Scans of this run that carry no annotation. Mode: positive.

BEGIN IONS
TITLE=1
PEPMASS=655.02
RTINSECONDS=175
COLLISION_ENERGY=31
201.12 3
278.21 2
315.11 3
377.26 2
478.15 5
479.21 2
483.85 14
511.31 4
515.65 6
559.14 5
560.28 2
566.82 5
577.10 6
592.62 3
595.22 4
595.88 3
611.12 5
614.87 16
615.94 2
623.22 6
627.80 6
630.16 4
631.24 3
634.80 3
638.64 2
644.19 3
644.80 100
645.97 4
END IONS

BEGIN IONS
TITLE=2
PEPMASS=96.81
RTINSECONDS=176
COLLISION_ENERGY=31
54.88 31
67.01 25
69.15 100
79.20 75
END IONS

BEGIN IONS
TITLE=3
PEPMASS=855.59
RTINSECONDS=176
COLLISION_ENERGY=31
529.32 9
541.19 7
550.16 10
569.17 11
605.41 18
606.42 14
716.20 11
717.22 9
739.12 22
740.06 9
754.42 21
760.58 24
774.69 18
775.60 8
783.71 20
793.08 26
798.80 49
799.83 10
803.97 19
809.79 29
810.61 7
816.52 7
822.76 20
826.37 10
834.02 8
837.61 12
843.24 95
844.15 100
END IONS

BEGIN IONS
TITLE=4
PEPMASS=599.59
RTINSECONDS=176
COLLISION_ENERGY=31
181.14 3
217.20 8
244.99 19
359.15 3
398.13 2
416.26 5
493.25 6
500.34 3
528.20 3
529.52 3
533.86 5
538.22 23
538.84 9
546.13 4
550.27 3
561.11 3
562.26 5
563.12 13
564.09 3
566.32 3
568.73 100
570.88 3
577.26 3
580.28 9
584.94 2
586.24 29
589.93 7
590.61 38
END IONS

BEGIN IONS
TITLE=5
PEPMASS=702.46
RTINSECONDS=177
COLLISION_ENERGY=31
495.36 5
513.21 6
517.94 11
567.69 3
592.50 4
600.13 9
605.42 5
631.52 5
644.10 5
644.94 4
645.91 4
649.58 8
654.76 3
656.76 4
658.02 7
661.38 7
664.47 6
665.29 100
666.14 46
667.41 8
673.61 4
679.00 8
682.34 16
683.41 6
684.36 15
687.44 9
691.38 4
693.13 13
END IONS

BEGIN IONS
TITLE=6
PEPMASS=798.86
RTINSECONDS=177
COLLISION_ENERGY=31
416.23 15
528.15 12
546.23 22
550.10 30
563.25 21
606.52 26
673.29 27
674.25 25
675.20 22
679.40 18
691.30 30
692.19 14
705.59 13
711.86 32
717.50 78
739.22 28
747.49 15
753.09 49
754.20 36
754.95 28
760.36 49
761.15 17
764.34 16
772.53 18
781.14 25
783.47 21
786.77 100
787.44 81
END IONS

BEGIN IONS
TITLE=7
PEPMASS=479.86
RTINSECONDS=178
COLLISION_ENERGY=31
217.15 3
245.09 8
259.43 4
268.25 9
282.24 6
314.87 3
323.96 3
328.99 2
332.21 5
337.55 23
338.36 4
346.31 73
350.37 3
416.11 7
417.18 2
426.82 100
449.38 6
454.31 9
456.39 2
458.52 6
459.28 2
465.79 3
468.97 6
469.80 3
END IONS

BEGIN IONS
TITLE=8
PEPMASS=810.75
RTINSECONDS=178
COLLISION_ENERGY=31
588.94 4
606.88 3
624.21 40
628.45 6
645.54 4
651.80 6
652.57 100
656.44 4
657.06 12
705.11 4
761.23 5
761.93 6
766.09 6
774.81 5
777.40 12
778.27 40
780.23 3
781.82 5
782.97 3
784.36 4
785.18 11
786.28 10
789.01 11
792.06 8
795.92 4
797.43 4
798.54 6
799.38 7
END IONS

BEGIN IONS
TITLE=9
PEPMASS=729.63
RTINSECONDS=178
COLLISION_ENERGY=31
543.46 3
584.32 2
589.21 8
607.09 7
624.13 29
625.05 2
628.46 6
649.91 3
652.37 100
653.28 11
654.61 5
655.52 3
656.76 13
657.68 3
658.35 5
659.30 2
662.96 3
663.76 3
667.13 27
672.70 17
673.67 3
687.82 30
705.37 8
706.33 7
715.24 3
719.31 5
720.26 9
721.10 3
END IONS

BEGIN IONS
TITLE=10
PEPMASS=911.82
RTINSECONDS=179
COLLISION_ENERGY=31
606.75 3
624.16 22
628.59 5
652.50 30
656.70 3
667.64 3
705.38 12
761.33 13
762.35 3
778.01 4
785.25 20
808.85 17
817.09 3
822.72 6
825.22 6
826.15 4
831.27 10
831.92 100
837.93 35
839.03 3
852.82 10
863.47 9
869.41 30
870.08 15
875.46 26
876.26 3
882.06 3
898.77 6
END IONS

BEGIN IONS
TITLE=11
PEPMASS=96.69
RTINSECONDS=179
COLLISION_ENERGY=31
54.97 33
57.20 7
69.07 93
69.74 15
77.94 7
79.19 100
END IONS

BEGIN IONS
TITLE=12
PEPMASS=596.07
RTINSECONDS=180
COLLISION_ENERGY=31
217.14 12
244.99 24
246.17 6
359.15 4
416.16 11
488.51 12
528.17 5
529.10 4
530.52 12
534.85 40
535.64 5
543.06 3
545.28 5
546.14 5
558.14 11
559.14 4
562.81 11
563.92 100
564.66 29
568.49 10
569.21 5
571.92 3
576.51 4
578.18 3
582.37 26
583.08 15
586.74 33
587.38 20
END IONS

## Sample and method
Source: Rattus norvegicus
Mass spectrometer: Thermo Q Exactive Orbitrap
Run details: material: brain tissue; method: positive mode, reversed phase C18-PFP; chromatography: Reversed phase; ACE Excel 2 C18-PFP (100 x 2.1mm, 2um)
Project: Cocaine administration and withdrawal
Repository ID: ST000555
